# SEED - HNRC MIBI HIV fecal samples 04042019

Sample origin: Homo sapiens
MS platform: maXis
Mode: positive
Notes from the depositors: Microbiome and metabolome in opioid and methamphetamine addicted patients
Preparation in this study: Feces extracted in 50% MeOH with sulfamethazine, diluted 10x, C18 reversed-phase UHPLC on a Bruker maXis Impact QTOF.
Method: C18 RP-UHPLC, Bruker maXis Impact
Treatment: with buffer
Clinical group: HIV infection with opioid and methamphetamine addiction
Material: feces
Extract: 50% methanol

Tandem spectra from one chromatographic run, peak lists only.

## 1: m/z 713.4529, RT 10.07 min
Mz 713.455 Int 100
Mz 216.924 Int 3
Mz 355.079 Int 2
Mz 80.947 Int 2
Mz 341.023 Int 2

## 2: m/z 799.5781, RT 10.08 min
Mz 799.580 Int 100
Mz 269.248 Int 5
Mz 216.922 Int 2
Mz 218.923 Int 2
Mz 270.256 Int 2
Mz 242.853 Int 2
Mz 177.114 Int 1
Mz 196.874 Int 1

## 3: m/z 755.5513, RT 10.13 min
Mz 755.552 Int 100
Mz 80.949 Int 3
Mz 165.095 Int 2
Mz 233.195 Int 2
Mz 269.244 Int 2

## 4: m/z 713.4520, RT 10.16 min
Mz 713.453 Int 100
Mz 711.524 Int 80
Mz 269.252 Int 4
Mz 216.929 Int 3
Mz 710.543 Int 2

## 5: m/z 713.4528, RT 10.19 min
Mz 713.451 Int 100
Mz 711.524 Int 42
Mz 184.892 Int 3
Mz 216.926 Int 2
Mz 710.542 Int 2

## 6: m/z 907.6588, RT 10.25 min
Mz 907.658 Int 100
Mz 283.268 Int 3
Mz 284.267 Int 2
Mz 736.542 Int 1
Mz 285.274 Int 1
Mz 216.920 Int 1

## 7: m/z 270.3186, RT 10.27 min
Mz 270.319 Int 100
Mz 186.223 Int 29
Mz 102.129 Int 9
Mz 254.248 Int 9
Mz 187.223 Int 6
Mz 184.210 Int 6
Mz 85.104 Int 5
Mz 268.208 Int 4

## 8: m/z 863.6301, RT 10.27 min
Mz 863.631 Int 100
Mz 283.267 Int 4
Mz 284.274 Int 1
Mz 861.664 Int 1
Mz 860.666 Int 1
Mz 859.664 Int 1
Mz 860.626 Int 1

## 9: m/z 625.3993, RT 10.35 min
Mz 622.035 Int 100
Mz 625.399 Int 44
Mz 623.039 Int 25
Mz 540.012 Int 15
Mz 477.996 Int 5
Mz 558.023 Int 4
Mz 393.976 Int 4
Mz 476.001 Int 3

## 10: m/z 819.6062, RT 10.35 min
Mz 819.604 Int 100
Mz 284.269 Int 3
Mz 699.502 Int 3
Mz 700.498 Int 2
Mz 701.508 Int 1
Mz 283.261 Int 1
Mz 285.275 Int 1
Mz 816.634 Int 1
Mz 651.507 Int 1
Mz 678.518 Int 1
Mz 216.926 Int 1

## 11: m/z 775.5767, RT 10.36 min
Mz 775.579 Int 100
Mz 283.266 Int 1
Mz 284.267 Int 1
Mz 355.073 Int 1

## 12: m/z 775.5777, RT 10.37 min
Mz 775.578 Int 100
Mz 284.272 Int 2
Mz 283.265 Int 1
Mz 226.951 Int 1

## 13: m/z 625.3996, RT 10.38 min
Mz 622.035 Int 100
Mz 625.399 Int 40
Mz 623.040 Int 26
Mz 540.012 Int 13
Mz 477.995 Int 6
Mz 558.021 Int 4
Mz 475.997 Int 3

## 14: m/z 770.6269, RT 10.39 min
Mz 283.266 Int 100
Mz 770.621 Int 16
Mz 284.269 Int 15
Mz 206.895 Int 6
Mz 699.493 Int 6
Mz 703.532 Int 5
Mz 277.222 Int 5
Mz 419.258 Int 4
Mz 216.928 Int 4

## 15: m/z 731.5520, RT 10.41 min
Mz 731.551 Int 100
Mz 419.252 Int 1
Mz 699.512 Int 1
Mz 729.425 Int 1
Mz 216.923 Int 1
Mz 284.270 Int 1

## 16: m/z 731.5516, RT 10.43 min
Mz 731.552 Int 100
Mz 80.949 Int 1
Mz 283.268 Int 1
Mz 284.272 Int 1
Mz 216.923 Int 1

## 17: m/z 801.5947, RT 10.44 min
Mz 801.595 Int 100
Mz 206.899 Int 2
Mz 242.851 Int 2

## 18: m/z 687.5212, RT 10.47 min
Mz 687.525 Int 100
Mz 685.440 Int 2
Mz 685.389 Int 1
Mz 80.950 Int 1
Mz 226.952 Int 1
Mz 216.924 Int 1
Mz 629.460 Int 1
Mz 626.397 Int 1

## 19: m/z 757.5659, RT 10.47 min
Mz 757.566 Int 100
Mz 419.257 Int 4
Mz 216.925 Int 4
Mz 699.500 Int 2
Mz 226.955 Int 2

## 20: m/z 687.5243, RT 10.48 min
Mz 687.524 Int 100
Mz 685.444 Int 2
Mz 685.403 Int 2
Mz 216.926 Int 1
Mz 226.950 Int 1
Mz 158.965 Int 1
Mz 630.469 Int 1

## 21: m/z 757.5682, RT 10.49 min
Mz 757.568 Int 100
Mz 699.504 Int 9
Mz 216.925 Int 6
Mz 419.258 Int 4
Mz 700.518 Int 3
Mz 226.949 Int 3
Mz 218.917 Int 2

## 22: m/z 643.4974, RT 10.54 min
Mz 643.498 Int 100
Mz 641.370 Int 3
Mz 226.955 Int 2
Mz 641.443 Int 1
Mz 196.868 Int 1
Mz 342.775 Int 1
Mz 184.893 Int 1
Mz 82.948 Int 1

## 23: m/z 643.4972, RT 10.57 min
Mz 643.498 Int 100
Mz 216.924 Int 7
Mz 641.376 Int 5
Mz 90.978 Int 4
Mz 158.967 Int 4
Mz 355.074 Int 3
Mz 80.949 Int 3
Mz 206.891 Int 3
Mz 581.395 Int 3
Mz 605.464 Int 2

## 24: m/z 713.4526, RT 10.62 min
Mz 713.451 Int 100
Mz 216.924 Int 4
Mz 226.954 Int 2
Mz 80.949 Int 2
Mz 206.893 Int 2
Mz 158.964 Int 2

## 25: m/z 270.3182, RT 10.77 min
Mz 270.318 Int 100
Mz 186.223 Int 26
Mz 254.252 Int 8
Mz 187.227 Int 5

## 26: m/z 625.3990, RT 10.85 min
Mz 622.035 Int 100
Mz 625.398 Int 77
Mz 623.038 Int 27
Mz 540.012 Int 12
Mz 477.993 Int 6
Mz 558.022 Int 4
Mz 393.975 Int 3

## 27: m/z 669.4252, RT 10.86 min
Mz 669.425 Int 100
Mz 216.927 Int 2
Mz 608.479 Int 1
Mz 226.959 Int 1
Mz 218.920 Int 1

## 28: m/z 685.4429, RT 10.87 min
Mz 685.443 Int 100
Mz 226.954 Int 1

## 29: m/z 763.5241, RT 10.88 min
Mz 101.072 Int 100
Mz 760.585 Int 24
Mz 761.585 Int 14
Mz 701.518 Int 11
Mz 759.579 Int 8
Mz 216.925 Int 6
Mz 702.517 Int 6
Mz 226.955 Int 4
Mz 102.069 Int 4
Mz 703.534 Int 4

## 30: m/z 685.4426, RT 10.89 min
Mz 685.443 Int 100

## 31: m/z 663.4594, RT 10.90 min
Mz 495.271 Int 100
Mz 551.334 Int 63
Mz 496.275 Int 40
Mz 607.394 Int 36
Mz 439.207 Int 34
Mz 552.333 Int 26
Mz 608.400 Int 14
Mz 663.462 Int 12
Mz 383.149 Int 9
Mz 660.535 Int 9
Mz 440.213 Int 8
Mz 497.285 Int 7
Mz 133.086 Int 5
Mz 158.967 Int 4
Mz 233.196 Int 4
Mz 384.153 Int 4
Mz 327.232 Int 4

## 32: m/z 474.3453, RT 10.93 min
Mz 474.345 Int 100
Mz 208.045 Int 13
Mz 209.050 Int 7
Mz 80.950 Int 3
Mz 471.326 Int 2
Mz 472.340 Int 2
Mz 206.899 Int 2
Mz 226.951 Int 2

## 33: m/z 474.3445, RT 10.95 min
Mz 474.345 Int 100
Mz 208.046 Int 13
Mz 209.053 Int 4
Mz 210.056 Int 2
Mz 471.338 Int 2
Mz 415.307 Int 1
Mz 472.338 Int 1

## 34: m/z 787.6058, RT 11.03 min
Mz 187.038 Int 100
Mz 787.605 Int 42
Mz 188.040 Int 11
Mz 623.560 Int 10
Mz 216.925 Int 7
Mz 205.049 Int 4
Mz 624.564 Int 4

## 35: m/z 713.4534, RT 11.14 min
Mz 713.450 Int 100
Mz 158.964 Int 4
Mz 711.587 Int 2
Mz 218.922 Int 2
Mz 216.925 Int 2
Mz 710.167 Int 2

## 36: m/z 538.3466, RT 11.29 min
Mz 282.281 Int 100
Mz 538.347 Int 37
Mz 299.309 Int 21
Mz 283.285 Int 17
Mz 281.296 Int 16
Mz 300.312 Int 5
Mz 284.287 Int 4

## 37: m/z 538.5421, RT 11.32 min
Mz 282.282 Int 100
Mz 299.308 Int 22
Mz 283.284 Int 19
Mz 281.298 Int 16
Mz 300.311 Int 5

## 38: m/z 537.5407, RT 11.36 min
Mz 282.282 Int 100
Mz 299.307 Int 19
Mz 283.285 Int 19
Mz 281.297 Int 14
Mz 300.313 Int 4
Mz 537.537 Int 3

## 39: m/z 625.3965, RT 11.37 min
Mz 625.398 Int 100
Mz 622.033 Int 82
Mz 623.036 Int 20
Mz 540.010 Int 10
Mz 558.022 Int 4
Mz 477.994 Int 4
Mz 393.974 Int 3
Mz 475.996 Int 3
Mz 559.522 Int 3

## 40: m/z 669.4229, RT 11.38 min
Mz 669.425 Int 100
Mz 609.493 Int 2
Mz 226.952 Int 2
Mz 90.979 Int 2
Mz 327.228 Int 2
Mz 158.966 Int 1

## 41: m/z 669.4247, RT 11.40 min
Mz 669.424 Int 100
Mz 226.954 Int 3
Mz 158.965 Int 2
Mz 218.916 Int 1
Mz 216.921 Int 1

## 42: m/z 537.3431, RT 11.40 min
Mz 537.344 Int 100
Mz 282.281 Int 74
Mz 299.307 Int 18
Mz 283.285 Int 14
Mz 281.298 Int 13
Mz 300.307 Int 2

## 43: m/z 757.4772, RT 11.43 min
Mz 757.474 Int 100
Mz 226.955 Int 7
